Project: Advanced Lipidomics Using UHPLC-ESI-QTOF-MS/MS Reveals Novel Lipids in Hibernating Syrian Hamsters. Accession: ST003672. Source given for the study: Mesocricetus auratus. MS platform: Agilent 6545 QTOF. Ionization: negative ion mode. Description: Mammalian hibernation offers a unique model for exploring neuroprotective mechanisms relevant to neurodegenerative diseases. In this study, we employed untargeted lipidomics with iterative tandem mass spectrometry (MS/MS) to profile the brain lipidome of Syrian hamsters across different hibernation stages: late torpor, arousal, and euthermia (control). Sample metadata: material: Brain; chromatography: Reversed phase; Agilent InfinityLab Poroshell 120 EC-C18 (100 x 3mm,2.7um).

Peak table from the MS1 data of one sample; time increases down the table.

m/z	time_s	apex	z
994.820	778	3.5e3	1
785.698	778	1.1e3	1
836.701	778	5.8e2	-
185.118	778	5.1e2	-
722.701	778	5.0e2	-
451.328	778	4.5e2	-
224.024	778	4.5e2	-
758.678	779	7.4e2	1
510.352	779	5.7e2	-
750.697	780	5.8e2	-
1457.027	780	5.4e2	-
259.999	780	4.4e2	-
721.633	781	1.6e3	1
860.770	781	8.3e2	1
747.650	781	7.3e2	-
876.811	781	6.2e2	-
863.735	781	4.8e2	-
765.661	785	1.5e3	1
362.981	785	9.0e2	-
739.645	785	8.1e2	1
78.919	785	4.3e2	-
521.529	786	2.1e3	1
101.060	786	5.9e2	-
752.713	787	1.7e3	1
313.167	787	6.0e2	-
796.739	788	1.6e3	1
799.713	788	5.2e2	-
445.255	788	4.4e2	-
715.025	789	5.8e2	-
765.716	789	5.3e2	-
1125.884	789	4.8e2	-
1088.905	790	1.4e3	1
1036.875	790	8.9e2	1
271.227	790	6.9e2	-
764.712	790	6.5e2	-
773.007	790	5.2e2	-
263.012	790	4.6e2	-
529.272	791	7.6e2	-
446.970	791	5.5e2	-
475.174	791	5.1e2	-
687.022	791	4.4e2	-
93.045	791	4.4e2	-
528.965	793	5.5e2	-
1062.890	794	1.8e3	1
877.798	795	9.0e2	1
306.218	795	5.7e2	-
317.020	795	5.1e2	-
861.676	796	1.1e3	-
407.187	796	1.0e3	-
862.680	796	9.8e2	-
1022.852	796	7.4e2	1
340.329	796	5.5e2	-
338.239	796	4.6e2	-
242.966	796	4.4e2	-
481.025	797	6.6e2	-
277.028	798	1.2e3	-
633.021	798	1.1e3	-
157.123	798	8.0e2	-
470.301	798	5.5e2	-
766.728	799	2.5e3	1
89.025	799	7.0e2	-
605.029	799	5.8e2	-
862.785	800	2.9e3	1
810.754	800	2.4e3	1
535.545	800	1.5e3	1
786.710	800	7.0e2	-
213.186	800	6.7e2	-
813.729	800	6.5e2	1
294.180	800	5.4e2	-
621.472	800	4.7e2	-
353.207	800	4.6e2	-
865.758	801	5.8e2	-
1106.917	801	5.5e2	-
242.176	801	4.6e2	-
207.011	801	4.4e2	-
888.801	802	1.7e3	1
1024.040	802	1.2e3	-
1064.906	802	8.4e2	1
119.946	802	6.1e2	-
891.775	802	4.9e2	-
591.026	802	4.5e2	-
904.843	803	8.3e2	1
389.290	803	6.7e2	-
138.019	803	4.7e2	-
940.954	803	4.3e2	-
130.944	804	5.8e2	-
776.961	804	4.4e2	-
399.023	805	6.8e2	-
818.955	805	4.8e2	-
127.076	805	4.5e2	-
471.002	805	4.4e2	-
217.003	807	1.4e3	-
186.113	807	4.5e2	-
120.040	807	4.4e2	-
892.831	808	4.5e2	-
1038.891	809	6.3e2	-
495.041	810	5.1e2	-
570.972	810	4.3e2	-
780.743	812	1.3e3	1
280.977	812	7.1e2	-
